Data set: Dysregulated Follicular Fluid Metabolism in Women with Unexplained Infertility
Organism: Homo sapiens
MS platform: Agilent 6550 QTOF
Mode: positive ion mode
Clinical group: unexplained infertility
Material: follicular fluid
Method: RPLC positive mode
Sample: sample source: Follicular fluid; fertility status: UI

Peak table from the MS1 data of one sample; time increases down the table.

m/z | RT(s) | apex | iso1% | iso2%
161.1293 | 1176 | 4.4e2 | - | -
185.0218 | 1180 | 5.0e2 | - | -
223.1280 | 1180 | 4.5e2 | - | -
103.9538 | 1180 | 4.1e2 | - | -
150.0875 | 1180 | 3.6e2 | - | -
237.2179 | 1180 | 2.7e2 | - | -
214.0731 | 1181 | 6.5e2 | - | -
231.0496 | 1181 | 6.3e2 | - | -
201.0987 | 1181 | 5.9e2 | - | -
165.0167 | 1181 | 5.9e2 | - | -
194.0050 | 1181 | 5.7e2 | - | -
236.1452 | 1181 | 5.3e2 | - | -
178.1043 | 1181 | 5.2e2 | - | -
157.0971 | 1181 | 5.1e2 | - | -
297.2161 | 1181 | 4.9e2 | - | -
175.1119 | 1181 | 4.9e2 | - | -
179.1394 | 1181 | 4.5e2 | - | -
138.9610 | 1181 | 3.6e2 | - | -
130.0840 | 1183 | 6.3e2 | - | -
385.3401 | 1183 | 5.3e2 | - | -
278.9665 | 1183 | 4.9e2 | - | -
216.0241 | 1183 | 4.5e2 | - | -
160.0015 | 1183 | 4.2e2 | - | -
420.6529 | 1183 | 3.8e2 | - | -
165.1241 | 1183 | 3.8e2 | - | -
280.9067 | 1183 | 3.4e2 | - | -
622.0202 | 1183 | 3.1e2 | - | -
128.0705 | 1187 | 1.8e3 | - | -
117.0690 | 1187 | 8.7e2 | - | -
200.0867 | 1187 | 5.3e2 | - | -
215.0180 | 1187 | 4.9e2 | - | -
111.0083 | 1187 | 4.8e2 | - | -
362.6975 | 1187 | 3.7e2 | - | -
171.1113 | 1187 | 3.6e2 | - | -
205.1178 | 1187 | 3.2e2 | - | -
227.1223 | 1187 | 2.5e2 | - | -
155.0675 | 1191 | 7.3e2 | - | -
131.9858 | 1191 | 6.8e2 | - | -
268.0994 | 1191 | 4.4e2 | - | -
167.0788 | 1191 | 4.2e2 | - | -
129.5513 | 1192 | 6.4e2 | - | -
166.0842 | 1192 | 5.3e2 | - | -
255.2281 | 1192 | 4.5e2 | - | -
334.0174 | 1192 | 4.5e2 | - | -
280.2587 | 1192 | 3.9e2 | - | -
269.2067 | 1192 | 3.5e2 | - | -
233.0381 | 1192 | 2.5e2 | - | -
182.0757 | 1194 | 5.3e2 | - | -
211.0849 | 1194 | 5.2e2 | - | -
261.1264 | 1194 | 4.6e2 | - | -
369.0827 | 1194 | 4.3e2 | - | -
123.0166 | 1194 | 3.4e2 | - | -
436.8486 | 1194 | 3.2e2 | - | -
169.1190 | 1194 | 3.2e2 | - | -
174.1091 | 1198 | 6.1e2 | - | -
203.0449 | 1198 | 5.7e2 | - | -
163.1089 | 1198 | 5.3e2 | - | -
207.0969 | 1198 | 5.2e2 | - | -
129.0638 | 1198 | 5.2e2 | - | -
231.0807 | 1198 | 3.7e2 | - | -
295.2229 | 1198 | 3.1e2 | - | -
185.1263 | 1198 | 2.7e2 | - | -
145.0332 | 1201 | 6.2e2 | - | -
150.0877 | 1201 | 5.0e2 | - | -
127.1103 | 1201 | 3.1e2 | - | -
174.0524 | 1202 | 9.5e2 | - | -
165.0514 | 1202 | 7.8e2 | - | -
219.1118 | 1202 | 7.2e2 | - | -
245.0983 | 1202 | 6.8e2 | - | -
223.1661 | 1202 | 3.2e2 | - | -
163.0698 | 1204 | 7.5e2 | - | -
144.9796 | 1204 | 7.3e2 | - | -
136.0392 | 1204 | 5.8e2 | - | -
154.1294 | 1204 | 4.0e2 | - | -
334.9443 | 1204 | 3.6e2 | - | -
157.9704 | 1204 | 3.6e2 | - | -
126.9883 | 1204 | 3.5e2 | - | -
129.0529 | 1208 | 1.0e3 | - | -
189.0172 | 1208 | 8.4e2 | - | -
165.0615 | 1208 | 8.3e2 | - | -
197.0767 | 1208 | 5.3e2 | - | -
339.3398 | 1208 | 3.5e2 | - | -
142.1197 | 1208 | 2.8e2 | - | -
167.1396 | 1208 | 2.7e2 | - | -
114.0626 | 1212 | 1.1e3 | - | -
200.0892 | 1212 | 8.7e2 | - | -
126.0544 | 1212 | 6.6e2 | - | -
206.0983 | 1212 | 6.0e2 | - | -
214.0486 | 1212 | 5.1e2 | - | -
213.0708 | 1212 | 3.9e2 | - | -
476.6141 | 1212 | 3.1e2 | - | -
277.2105 | 1212 | 2.9e2 | - | -
199.0830 | 1213 | 7.8e2 | - | -
186.9980 | 1213 | 6.7e2 | - | -
108.5402 | 1213 | 3.7e2 | - | -
131.1598 | 1213 | 3.5e2 | - | -
143.9563 | 1213 | 3.4e2 | - | -
172.0053 | 1214 | 2.3e3 | - | -
188.0653 | 1214 | 7.8e2 | - | -
211.0831 | 1214 | 6.6e2 | - | -
211.1300 | 1214 | 5.6e2 | - | -
195.0977 | 1214 | 5.3e2 | - | -
129.0991 | 1214 | 5.3e2 | - | -
181.9851 | 1214 | 4.4e2 | - | -
285.0535 | 1214 | 3.8e2 | - | -
270.9125 | 1214 | 3.1e2 | - | -
331.0206 | 1214 | 2.9e2 | - | -
171.0585 | 1216 | 8.9e2 | - | -
255.1027 | 1216 | 6.1e2 | - | -
172.1662 | 1216 | 5.8e2 | - | -
149.9401 | 1216 | 4.5e2 | - | -
225.1802 | 1216 | 2.7e2 | - | -
213.0136 | 1220 | 6.6e2 | - | -
129.0670 | 1220 | 6.0e2 | - | -
103.0525 | 1220 | 5.1e2 | - | -
245.9185 | 1220 | 3.3e2 | - | -
120.0486 | 1222 | 1.2e3 | - | -
146.0582 | 1222 | 1.2e3 | - | -
146.0690 | 1222 | 7.9e2 | - | -
240.0812 | 1222 | 7.6e2 | - | -
102.0531 | 1222 | 6.4e2 | - | -
366.3669 | 1222 | 4.8e2 | - | -
198.1194 | 1222 | 3.8e2 | - | -
293.2381 | 1222 | 3.5e2 | - | -
259.0488 | 1225 | 8.9e2 | - | -
111.0081 | 1225 | 5.1e2 | - | -
131.0493 | 1225 | 4.5e2 | - | -
313.2112 | 1225 | 4.5e2 | - | -
227.1962 | 1225 | 4.3e2 | - | -
478.6124 | 1225 | 4.1e2 | - | -
360.6979 | 1225 | 4.0e2 | - | -
198.8580 | 1225 | 3.5e2 | - | -
370.7105 | 1225 | 3.4e2 | - | -
161.0540 | 1226 | 1.0e3 | - | -
199.0886 | 1226 | 9.4e2 | - | -
120.0857 | 1226 | 8.8e2 | - | -
207.0589 | 1226 | 6.1e2 | - | -
213.0744 | 1226 | 4.8e2 | - | -
281.0881 | 1226 | 4.1e2 | - | -
190.9848 | 1226 | 4.0e2 | - | -
148.0933 | 1226 | 3.9e2 | - | -
418.6560 | 1226 | 3.6e2 | - | -
254.8187 | 1226 | 3.4e2 | - | -
133.0619 | 1230 | 5.6e2 | - | -
267.0779 | 1230 | 5.4e2 | - | -
362.6956 | 1230 | 4.4e2 | - | -
304.9037 | 1230 | 4.3e2 | - | -
258.9647 | 1230 | 4.3e2 | - | -
332.2258 | 1230 | 4.0e2 | - | -
521.5047 | 1230 | 3.9e2 | - | -
362.8576 | 1230 | 3.4e2 | - | -
114.0530 | 1233 | 7.5e2 | - | -
334.9066 | 1233 | 4.0e2 | - | -
243.1017 | 1233 | 3.9e2 | - | -
169.0125 | 1233 | 3.2e2 | - | -
235.1660 | 1233 | 3.2e2 | - | -
252.1051 | 1236 | 5.0e2 | - | -
238.0981 | 1236 | 4.7e2 | - | -
154.1293 | 1236 | 4.3e2 | - | -
117.9905 | 1236 | 4.2e2 | - | -
312.3221 | 1236 | 3.4e2 | - | -
195.1329 | 1238 | 8.0e2 | - | -
126.0541 | 1238 | 7.4e2 | - | -
183.0986 | 1238 | 6.4e2 | - | -
334.9441 | 1238 | 5.0e2 | - | -
157.9694 | 1238 | 4.3e2 | - | -
149.9975 | 1238 | 4.2e2 | - | -
241.2117 | 1238 | 3.9e2 | - | -
182.0774 | 1238 | 3.6e2 | - | -
211.0573 | 1242 | 9.6e2 | - | -
197.0751 | 1242 | 5.2e2 | - | -
194.0067 | 1242 | 4.9e2 | - | -
312.7684 | 1242 | 4.8e2 | - | -
165.1237 | 1242 | 4.0e2 | - | -
484.6289 | 1242 | 3.9e2 | - | -
255.1543 | 1242 | 3.7e2 | - | -
284.9304 | 1242 | 3.3e2 | - | -
212.0141 | 1242 | 3.2e2 | - | -
144.9933 | 1244 | 1.2e3 | - | -
157.0500 | 1244 | 5.6e2 | - | -
135.0109 | 1244 | 5.0e2 | - | -
234.0740 | 1244 | 4.8e2 | - | -
225.1810 | 1244 | 4.2e2 | - | -
225.1448 | 1244 | 4.0e2 | - | -
205.1184 | 1244 | 3.7e2 | - | -
227.0727 | 1245 | 8.4e2 | - | -
114.9640 | 1248 | 4.3e2 | - | -
170.9907 | 1248 | 4.1e2 | - | -
253.0630 | 1248 | 3.9e2 | - | -
144.9794 | 1250 | 6.6e2 | - | -
156.0112 | 1250 | 4.3e2 | - | -
259.1103 | 1250 | 4.0e2 | - | -
169.1190 | 1250 | 3.6e2 | - | -
160.0004 | 1250 | 3.2e2 | - | -
422.6737 | 1250 | 2.9e2 | - | -
358.8697 | 1250 | 2.7e2 | - | -
182.0616 | 1253 | 5.5e2 | - | -
195.0965 | 1253 | 4.9e2 | - | -
171.1090 | 1253 | 2.7e2 | - | -
339.3397 | 1253 | 2.6e2 | - | -
